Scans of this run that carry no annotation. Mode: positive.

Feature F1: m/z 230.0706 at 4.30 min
215.024 (20), 198.012 (4), 197.012 (18), 180.013 (4), 179.002 (18), 160.992 (30), 150.066 (5), 149.061 (76), 145.018 (5), 123.081 (8), 106.038 (8), 105.034 (100), 100.990 (5), 77.040 (4)

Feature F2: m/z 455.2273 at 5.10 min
455.228 (100), 267.123 (15), 253.109 (13), 237.112 (13), 209.079 (38), 197.080 (14), 193.085 (13), 181.085 (21), 177.088 (13), 139.077 (16), 137.059 (21), 123.081 (24), 123.043 (25), 97.065 (16)

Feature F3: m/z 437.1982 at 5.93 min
437.197 (100), 435.274 (7), 435.242 (5), 305.141 (4), 237.111 (4), 221.117 (4), 209.080 (12), 193.085 (8), 181.085 (4), 177.091 (4), 137.095 (4), 123.080 (9), 123.042 (7), 97.068 (5)

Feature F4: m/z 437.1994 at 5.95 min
437.197 (100), 307.148 (7), 265.110 (9), 251.126 (7), 209.081 (13), 195.103 (8), 191.073 (9), 181.085 (9), 179.069 (11), 177.090 (7), 152.068 (8), 151.112 (10), 123.083 (11), 123.041 (10)

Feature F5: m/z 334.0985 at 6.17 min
215.024 (8), 197.014 (9), 179.003 (9), 160.993 (8), 150.064 (11), 149.061 (100), 106.038 (3), 105.034 (47)

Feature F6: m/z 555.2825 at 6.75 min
553.210 (100), 431.170 (6), 365.136 (10), 333.097 (20), 237.113 (13), 193.086 (6), 181.085 (10), 179.069 (6), 149.060 (7), 139.078 (6), 137.060 (6), 123.082 (8), 123.042 (16), 97.065 (7)

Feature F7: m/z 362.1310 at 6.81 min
243.101 (14), 215.024 (3), 197.015 (4), 179.004 (4), 164.081 (13), 163.077 (100), 160.992 (4), 106.038 (10), 105.034 (99)

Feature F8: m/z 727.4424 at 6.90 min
727.440 (100), 387.200 (7), 385.187 (12), 383.204 (3), 383.172 (7), 366.143 (6), 365.140 (22), 255.123 (4), 247.206 (5), 237.111 (5), 137.058 (5), 133.087 (5), 123.082 (4), 123.042 (5)

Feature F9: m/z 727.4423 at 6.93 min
727.439 (100), 385.189 (21), 383.204 (6), 383.173 (11), 381.190 (6), 365.141 (30), 237.113 (7), 209.081 (7), 197.080 (10), 195.102 (5), 183.068 (5), 137.059 (9), 123.043 (16), 121.063 (6)

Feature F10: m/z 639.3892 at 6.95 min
639.388 (100), 365.140 (27), 323.149 (7), 297.134 (4), 295.152 (8), 295.117 (4), 237.111 (4), 209.081 (6), 181.087 (4), 133.087 (5), 123.082 (4), 123.042 (7), 121.065 (4), 97.066 (4)

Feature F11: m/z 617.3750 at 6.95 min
617.374 (100), 558.021 (12), 540.008 (33), 477.992 (15), 475.999 (8), 455.989 (6), 415.978 (6), 413.982 (6), 393.974 (10), 365.142 (9), 181.087 (5), 133.088 (6), 123.081 (6), 123.042 (6)

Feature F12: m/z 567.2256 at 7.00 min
567.224 (100), 445.186 (12), 348.119 (5), 347.114 (20), 311.149 (4), 309.131 (4), 295.155 (4), 295.115 (4), 267.122 (4), 237.112 (5), 233.080 (4), 209.082 (4), 123.080 (5), 123.042 (6)

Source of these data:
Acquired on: maXis
Study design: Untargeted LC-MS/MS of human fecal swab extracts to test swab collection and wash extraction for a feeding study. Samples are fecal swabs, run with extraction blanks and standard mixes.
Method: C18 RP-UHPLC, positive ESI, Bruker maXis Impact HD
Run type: blank
Title: feeding study
Accession: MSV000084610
